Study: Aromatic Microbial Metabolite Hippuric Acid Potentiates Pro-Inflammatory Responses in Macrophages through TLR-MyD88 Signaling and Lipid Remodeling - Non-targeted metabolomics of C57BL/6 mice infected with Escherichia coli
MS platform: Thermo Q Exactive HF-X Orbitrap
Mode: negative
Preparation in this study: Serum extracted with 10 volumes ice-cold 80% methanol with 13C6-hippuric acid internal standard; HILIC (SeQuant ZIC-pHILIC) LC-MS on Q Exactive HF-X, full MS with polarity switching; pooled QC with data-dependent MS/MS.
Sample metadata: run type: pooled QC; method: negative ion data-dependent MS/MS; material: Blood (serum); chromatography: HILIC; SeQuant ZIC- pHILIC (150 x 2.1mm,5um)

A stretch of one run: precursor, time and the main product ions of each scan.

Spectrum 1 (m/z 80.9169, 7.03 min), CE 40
productMz: [78.9592, 80.9169]
y: [2, 100]

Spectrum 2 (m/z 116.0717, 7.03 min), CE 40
productMz: [99.9259, 116.0715]
y: [100, 72]

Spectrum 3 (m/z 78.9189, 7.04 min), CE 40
productMz: [63.9623, 78.9189]
y: [1, 100]

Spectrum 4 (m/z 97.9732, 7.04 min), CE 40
productMz: [51.7350, 73.5320, 74.7458, 78.8630, 84.2560, 92.9580]
y: [80, 70, 68, 100, 70, 75]

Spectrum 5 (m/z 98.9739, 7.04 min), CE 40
productMz: [53.0615, 60.9928, 64.0216, 68.0600, 68.9548, 70.9280, 77.0645, 87.9965, 90.9335, 96.9223]
y: [31, 100, 34, 37, 32, 43, 33, 32, 34, 34]

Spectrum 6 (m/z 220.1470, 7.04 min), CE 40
productMz: [55.0443, 55.0469, 55.9849, 98.0252, 148.0530, 174.9075, 202.0723, 205.1236, 220.1471]
y: [2, 2, 1, 1, 6, 1, 2, 30, 100]

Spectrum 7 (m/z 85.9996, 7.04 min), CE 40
productMz: [54.9644, 73.8145, 85.9997]
y: [4, 4, 100]

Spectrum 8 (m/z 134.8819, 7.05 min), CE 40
productMz: [99.9257, 118.8941]
y: [100, 15]

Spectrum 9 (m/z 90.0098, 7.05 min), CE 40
productMz: [54.4329, 66.1852, 85.2420, 90.0098]
y: [1, 1, 1, 100]

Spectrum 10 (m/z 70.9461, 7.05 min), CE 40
productMz: [56.8350, 70.9463]
y: [55, 100]

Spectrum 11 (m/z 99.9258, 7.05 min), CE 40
productMz: [65.9386, 70.9515, 99.9259]
y: [2, 2, 100]

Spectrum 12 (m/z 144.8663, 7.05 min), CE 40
productMz: [54.1399, 77.0815, 82.8813, 144.8664]
y: [11, 12, 11, 100]

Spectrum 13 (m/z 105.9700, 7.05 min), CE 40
productMz: [59.9964, 78.9591, 105.9698]
y: [100, 38, 3]

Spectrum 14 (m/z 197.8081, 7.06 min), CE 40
productMz: [81.9531, 160.8423, 162.8392, 179.8922, 197.8082]
y: [2, 22, 59, 2, 100]

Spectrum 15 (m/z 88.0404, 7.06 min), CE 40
productMz: [55.1240, 88.0404]
y: [14, 100]

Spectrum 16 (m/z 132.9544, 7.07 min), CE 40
productMz: [97.9313]
y: [100]

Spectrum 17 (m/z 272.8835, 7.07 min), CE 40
productMz: [61.9883, 99.9259, 116.9286, 236.8621, 237.1252, 272.8838]
y: [8, 3, 100, 4, 4, 34]

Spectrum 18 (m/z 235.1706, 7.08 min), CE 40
productMz: [61.9883, 177.0926, 190.8481, 205.1238, 216.9116, 220.1472, 235.1699]
y: [17, 3, 8, 10, 30, 100, 10]

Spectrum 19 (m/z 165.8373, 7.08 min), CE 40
productMz: [79.9574, 80.9652, 165.8373]
y: [100, 6, 20]

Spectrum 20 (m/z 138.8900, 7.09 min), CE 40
productMz: [73.0329, 101.9240, 138.8894]
y: [1, 5, 100]

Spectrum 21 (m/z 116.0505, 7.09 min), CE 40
productMz: [99.9258, 116.0507]
y: [54, 100]

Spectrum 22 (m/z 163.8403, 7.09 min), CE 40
productMz: [72.0093, 78.9188, 120.0455, 128.0348, 147.0449, 163.8406]
y: [4, 2, 3, 2, 17, 100]

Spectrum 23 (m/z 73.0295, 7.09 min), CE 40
productMz: [51.7659, 52.6836, 73.0295]
y: [3, 2, 100]

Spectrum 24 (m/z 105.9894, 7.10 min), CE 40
productMz: [59.9964, 78.9591, 105.9896]
y: [100, 29, 9]

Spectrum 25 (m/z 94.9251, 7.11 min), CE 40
productMz: [76.9701]
y: [100]

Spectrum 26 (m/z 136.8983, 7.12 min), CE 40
productMz: [65.0106, 99.9258]
y: [12, 100]

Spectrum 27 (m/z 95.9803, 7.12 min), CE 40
productMz: [77.9696, 79.9576, 95.9809]
y: [100, 6, 30]

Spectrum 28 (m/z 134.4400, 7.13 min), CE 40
productMz: [99.9258]
y: [100]

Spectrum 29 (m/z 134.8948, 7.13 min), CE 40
productMz: [99.9258, 134.8948]
y: [5, 100]

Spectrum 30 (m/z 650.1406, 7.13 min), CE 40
productMz: [59.8966, 149.8202, 228.8768, 233.9435, 304.2616, 511.1603, 540.1671, 570.1768, 584.1467, 602.1652]
y: [12, 11, 15, 11, 15, 36, 17, 61, 21, 100]

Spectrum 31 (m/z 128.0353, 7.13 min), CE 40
productMz: [51.0613, 128.0353]
y: [11, 100]

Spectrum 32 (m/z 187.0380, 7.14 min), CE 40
productMz: [97.0662, 123.0820, 125.0972, 143.0719]
y: [15, 7, 100, 18]

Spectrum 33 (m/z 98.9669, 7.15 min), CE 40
productMz: [58.3010, 77.3662]
y: [98, 100]

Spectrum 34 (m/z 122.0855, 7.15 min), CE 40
productMz: [51.0871, 52.0643, 65.1924, 94.0304, 122.0857]
y: [10, 12, 10, 13, 100]

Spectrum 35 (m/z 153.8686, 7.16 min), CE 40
productMz: [66.0096, 85.0044, 102.0307, 115.1356, 118.8994, 127.0262, 153.8687]
y: [1, 10, 1, 1, 1, 17, 100]

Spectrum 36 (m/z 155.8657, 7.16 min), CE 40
productMz: [61.9880, 118.9003, 125.8921, 155.8658]
y: [1, 1, 1, 100]

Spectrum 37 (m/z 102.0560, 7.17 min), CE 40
productMz: [67.9809, 73.0294, 81.0605, 102.0564]
y: [18, 74, 18, 100]

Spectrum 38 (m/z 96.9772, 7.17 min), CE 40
productMz: [60.9930, 78.9669]
y: [100, 71]

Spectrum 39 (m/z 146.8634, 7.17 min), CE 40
productMz: [59.0136, 87.0084, 95.0284, 146.8637]
y: [12, 12, 8, 100]

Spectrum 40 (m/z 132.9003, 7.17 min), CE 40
productMz: [97.9315, 121.8749, 132.9003]
y: [5, 1, 100]

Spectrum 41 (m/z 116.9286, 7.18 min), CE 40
productMz: [54.6369, 57.4377, 61.9464, 75.7391, 80.6163, 82.7858, 100.9259]
y: [4, 5, 4, 5, 5, 5, 100]

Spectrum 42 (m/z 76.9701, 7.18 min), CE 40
productMz: [59.9671, 59.9851, 76.9701]
y: [3, 1, 100]

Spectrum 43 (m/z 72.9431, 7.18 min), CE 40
productMz: [50.7918, 65.3895, 72.9431]
y: [32, 25, 100]

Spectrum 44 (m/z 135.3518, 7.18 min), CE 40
productMz: [56.6976, 64.7397, 99.9256, 106.0863]
y: [48, 43, 100, 49]

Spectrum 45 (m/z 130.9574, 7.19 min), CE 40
productMz: [84.2403, 84.4164, 88.0405, 90.1217]
y: [49, 39, 100, 46]

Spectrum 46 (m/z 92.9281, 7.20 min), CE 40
productMz: [65.0397, 74.9907, 76.9876, 92.9280]
y: [68, 30, 25, 100]

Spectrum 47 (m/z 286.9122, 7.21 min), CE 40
productMz: [109.0168, 130.0873, 210.0777, 214.9144, 232.9249, 269.1148]
y: [5, 4, 8, 38, 100, 5]

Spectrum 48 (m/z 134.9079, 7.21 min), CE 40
productMz: [75.0087, 96.0594, 99.9258]
y: [16, 13, 100]

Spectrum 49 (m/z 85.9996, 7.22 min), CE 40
productMz: [53.9667, 69.1748, 81.2299, 85.9997]
y: [4, 4, 4, 100]

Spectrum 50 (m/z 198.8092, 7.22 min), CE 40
productMz: [155.1073, 163.8405, 180.9438, 198.8089]
y: [3, 100, 5, 4]

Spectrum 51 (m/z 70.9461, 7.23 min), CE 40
productMz: [55.1447, 60.4630, 63.7162, 70.9460]
y: [25, 24, 20, 100]

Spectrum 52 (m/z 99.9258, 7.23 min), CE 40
productMz: [51.0237, 78.8979, 96.6964, 99.9259]
y: [1, 1, 1, 100]

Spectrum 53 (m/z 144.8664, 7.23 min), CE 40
productMz: [61.9474, 70.8963, 71.0139, 131.0071, 144.8665]
y: [6, 6, 7, 6, 100]

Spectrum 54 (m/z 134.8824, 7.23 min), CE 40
productMz: [75.0086, 99.9259]
y: [27, 100]

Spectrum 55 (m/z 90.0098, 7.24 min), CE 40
productMz: [56.0369, 86.2005, 90.0098]
y: [1, 1, 100]

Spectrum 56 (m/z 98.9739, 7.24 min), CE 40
productMz: [55.3618, 60.9928, 76.2776, 91.7638]
y: [76, 100, 66, 84]

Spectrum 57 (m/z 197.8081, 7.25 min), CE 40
productMz: [81.9532, 160.8423, 162.8393, 179.8928, 197.8082]
y: [8, 36, 100, 8, 65]

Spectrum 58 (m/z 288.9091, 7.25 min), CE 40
productMz: [214.9144, 216.9119, 232.9249, 234.9230]
y: [40, 10, 100, 33]

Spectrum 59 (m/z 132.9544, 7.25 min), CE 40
productMz: [68.8804, 97.9312]
y: [12, 100]

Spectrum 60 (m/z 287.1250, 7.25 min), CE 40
productMz: [58.0296, 109.0168, 130.0878, 166.0872, 210.0777, 214.9145, 215.9147, 232.9250, 233.9244, 269.1138]
y: [4, 12, 6, 4, 12, 39, 4, 100, 9, 8]

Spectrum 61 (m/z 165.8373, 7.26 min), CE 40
productMz: [79.9574, 80.9652, 165.8374]
y: [100, 7, 63]

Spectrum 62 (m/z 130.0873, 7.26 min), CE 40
productMz: [57.1416, 68.6471, 72.8163, 93.6676, 130.0873]
y: [15, 12, 12, 12, 100]

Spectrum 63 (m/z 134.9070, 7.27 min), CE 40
productMz: [70.0968, 75.0087, 99.9258, 112.0019]
y: [10, 18, 100, 11]

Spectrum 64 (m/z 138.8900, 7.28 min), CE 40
productMz: [101.9242, 109.0242, 138.8893]
y: [6, 2, 100]

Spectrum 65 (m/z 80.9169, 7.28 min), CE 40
productMz: [78.9592, 80.9169]
y: [4, 100]

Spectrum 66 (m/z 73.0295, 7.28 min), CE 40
productMz: [53.5477, 55.7699, 73.0295]
y: [3, 3, 100]

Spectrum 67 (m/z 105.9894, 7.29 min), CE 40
productMz: [59.9964, 67.0840, 78.9591, 105.9896]
y: [100, 4, 26, 10]

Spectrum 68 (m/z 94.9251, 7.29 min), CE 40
productMz: [76.9701]
y: [100]

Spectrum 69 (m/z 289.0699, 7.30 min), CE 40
productMz: [78.9188, 152.9653, 194.9408, 214.9142, 216.9124, 232.9254, 233.9237, 234.9232, 289.0728]
y: [5, 6, 5, 38, 12, 100, 5, 28, 5]

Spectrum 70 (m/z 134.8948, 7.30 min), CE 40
productMz: [51.0350, 68.0698, 90.0416, 99.9259, 134.8948]
y: [1, 1, 1, 5, 100]

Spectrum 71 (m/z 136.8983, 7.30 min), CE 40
productMz: [87.9185, 99.9258]
y: [12, 100]

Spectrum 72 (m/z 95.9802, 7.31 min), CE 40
productMz: [77.9697, 95.9809]
y: [100, 25]

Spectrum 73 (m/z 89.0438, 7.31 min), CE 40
productMz: [55.6615, 66.3271, 87.0088]
y: [63, 70, 100]

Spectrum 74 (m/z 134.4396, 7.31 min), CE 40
productMz: [93.9282, 93.9920, 99.9259]
y: [16, 18, 100]

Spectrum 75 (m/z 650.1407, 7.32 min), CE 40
productMz: [72.0222, 78.9813, 303.3320, 394.3412, 511.1580, 526.1824, 570.1719, 602.1629, 650.1347]
y: [9, 11, 12, 11, 38, 13, 73, 100, 16]

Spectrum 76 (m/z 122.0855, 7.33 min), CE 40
productMz: [62.2359, 122.0857]
y: [5, 100]

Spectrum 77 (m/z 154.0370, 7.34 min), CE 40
productMz: [66.0096, 71.0013, 85.0043, 88.0002, 102.0309, 127.0262, 154.0370]
y: [5, 4, 66, 7, 9, 100, 33]

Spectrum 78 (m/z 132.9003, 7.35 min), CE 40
productMz: [97.9317, 132.9003]
y: [5, 100]

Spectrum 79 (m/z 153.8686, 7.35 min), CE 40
productMz: [85.0045, 127.0263, 153.8687]
y: [11, 21, 100]

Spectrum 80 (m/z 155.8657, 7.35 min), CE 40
productMz: [71.7319, 76.3633, 120.7818, 120.8968, 155.8658]
y: [1, 1, 1, 1, 100]

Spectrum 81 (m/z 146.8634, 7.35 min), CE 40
productMz: [59.0136, 59.9449, 72.9967, 146.8635]
y: [12, 7, 8, 100]

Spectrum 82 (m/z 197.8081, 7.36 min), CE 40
productMz: [51.0116, 72.4742, 93.3211, 102.4717, 128.8034, 132.2241, 140.3889, 156.3545, 162.8394, 164.8359]
y: [15, 16, 15, 15, 16, 14, 14, 14, 95, 100]

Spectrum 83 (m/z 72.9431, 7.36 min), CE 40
productMz: [55.9079, 63.1878, 67.2840, 68.7915, 72.9432]
y: [16, 13, 12, 13, 100]

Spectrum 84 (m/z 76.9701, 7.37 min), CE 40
productMz: [59.9671, 59.9852, 76.9701]
y: [2, 1, 100]

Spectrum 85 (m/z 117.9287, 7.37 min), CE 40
productMz: [52.3782, 52.6895, 54.7184, 100.9260, 108.3162, 117.9287]
y: [1, 1, 2, 30, 1, 100]

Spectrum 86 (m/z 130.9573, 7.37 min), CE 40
productMz: [66.0876, 66.7010, 88.0403, 92.4160, 105.3110, 128.0323]
y: [19, 17, 100, 19, 23, 20]

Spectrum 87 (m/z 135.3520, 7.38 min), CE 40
productMz: [66.0857, 88.9378, 99.9259, 106.0728]
y: [64, 54, 100, 48]

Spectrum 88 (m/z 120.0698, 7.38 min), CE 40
productMz: [61.9884, 76.0362, 91.1107, 99.9137, 120.0699]
y: [20, 5, 5, 5, 100]

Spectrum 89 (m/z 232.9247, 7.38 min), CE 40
productMz: [196.9035, 214.9145, 232.9251]
y: [5, 100, 86]

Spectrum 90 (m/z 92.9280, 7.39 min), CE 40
productMz: [65.0397, 74.9909, 76.9876, 92.9281]
y: [39, 14, 19, 100]

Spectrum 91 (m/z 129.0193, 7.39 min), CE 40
productMz: [102.0770]
y: [100]

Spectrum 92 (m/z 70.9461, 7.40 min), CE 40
productMz: [53.0032, 70.9461]
y: [15, 100]

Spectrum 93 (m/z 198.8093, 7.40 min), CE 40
productMz: [163.8405, 180.9441]
y: [100, 5]

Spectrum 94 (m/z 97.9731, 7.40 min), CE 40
productMz: [61.9963, 86.2606]
y: [100, 95]

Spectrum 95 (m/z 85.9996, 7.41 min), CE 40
productMz: [57.5624, 75.5673, 85.9997]
y: [4, 4, 100]

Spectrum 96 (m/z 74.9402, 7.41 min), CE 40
productMz: [59.9671, 74.9402]
y: [100, 29]

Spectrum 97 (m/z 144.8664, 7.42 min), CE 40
productMz: [71.0139, 99.9246, 100.9260, 144.8665]
y: [8, 5, 16, 100]

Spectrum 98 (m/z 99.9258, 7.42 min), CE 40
productMz: [99.9258]
y: [100]

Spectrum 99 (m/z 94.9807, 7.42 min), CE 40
productMz: [60.9930]
y: [100]

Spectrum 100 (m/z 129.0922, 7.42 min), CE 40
productMz: [67.0187, 129.0919]
y: [29, 100]

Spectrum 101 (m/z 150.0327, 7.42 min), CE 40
productMz: [57.5234, 60.3802, 64.6615, 78.5695, 92.9281, 112.8944, 125.6292]
y: [34, 35, 34, 34, 100, 39, 36]

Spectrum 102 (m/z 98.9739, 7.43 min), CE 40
productMz: [60.9929, 62.6386, 82.4436]
y: [100, 49, 57]

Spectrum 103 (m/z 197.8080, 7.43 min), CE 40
productMz: [81.9531, 160.8423, 162.8393, 179.9474, 197.8083]
y: [13, 42, 100, 5, 50]

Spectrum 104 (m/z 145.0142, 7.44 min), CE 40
productMz: [75.7206, 76.1015, 83.0505, 95.8140, 117.6581]
y: [69, 74, 100, 59, 62]

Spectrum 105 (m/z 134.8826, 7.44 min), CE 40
productMz: [99.9259, 131.8992]
y: [100, 11]

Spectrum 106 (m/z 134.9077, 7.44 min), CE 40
productMz: [75.0091, 99.9258]
y: [12, 100]

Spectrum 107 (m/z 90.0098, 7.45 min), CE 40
productMz: [54.1176, 62.1344, 77.2778, 90.0098]
y: [1, 1, 1, 100]

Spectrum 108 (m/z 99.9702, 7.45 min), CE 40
productMz: [50.0801, 90.9465]
y: [94, 100]

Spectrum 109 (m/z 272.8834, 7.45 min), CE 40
productMz: [61.9883, 116.9286, 160.8929, 237.1241, 254.8728, 272.8836]
y: [19, 100, 3, 9, 4, 31]

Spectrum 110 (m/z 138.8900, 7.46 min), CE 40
productMz: [78.9589, 101.9238, 109.0246, 138.8895]
y: [2, 6, 1, 100]

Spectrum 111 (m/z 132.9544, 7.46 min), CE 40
productMz: [97.9312]
y: [100]

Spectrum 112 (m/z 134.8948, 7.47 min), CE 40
productMz: [75.0087, 99.9258, 125.8986, 134.8948]
y: [2, 5, 1, 100]

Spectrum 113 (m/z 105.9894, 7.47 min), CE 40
productMz: [58.2312, 59.9964, 65.2139, 66.2558, 78.9591, 105.9893]
y: [5, 100, 3, 4, 33, 12]

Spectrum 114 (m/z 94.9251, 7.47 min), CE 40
productMz: [76.9701]
y: [100]

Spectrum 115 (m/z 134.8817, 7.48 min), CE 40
productMz: [75.0088, 99.9259]
y: [40, 100]

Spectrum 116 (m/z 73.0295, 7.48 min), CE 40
productMz: [72.9432, 72.9929, 73.0295]
y: [32, 5, 100]

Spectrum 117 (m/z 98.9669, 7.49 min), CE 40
productMz: [63.9122, 74.1762, 90.3312]
y: [70, 100, 79]

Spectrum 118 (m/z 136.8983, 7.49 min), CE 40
productMz: [99.9258, 105.0838]
y: [100, 14]
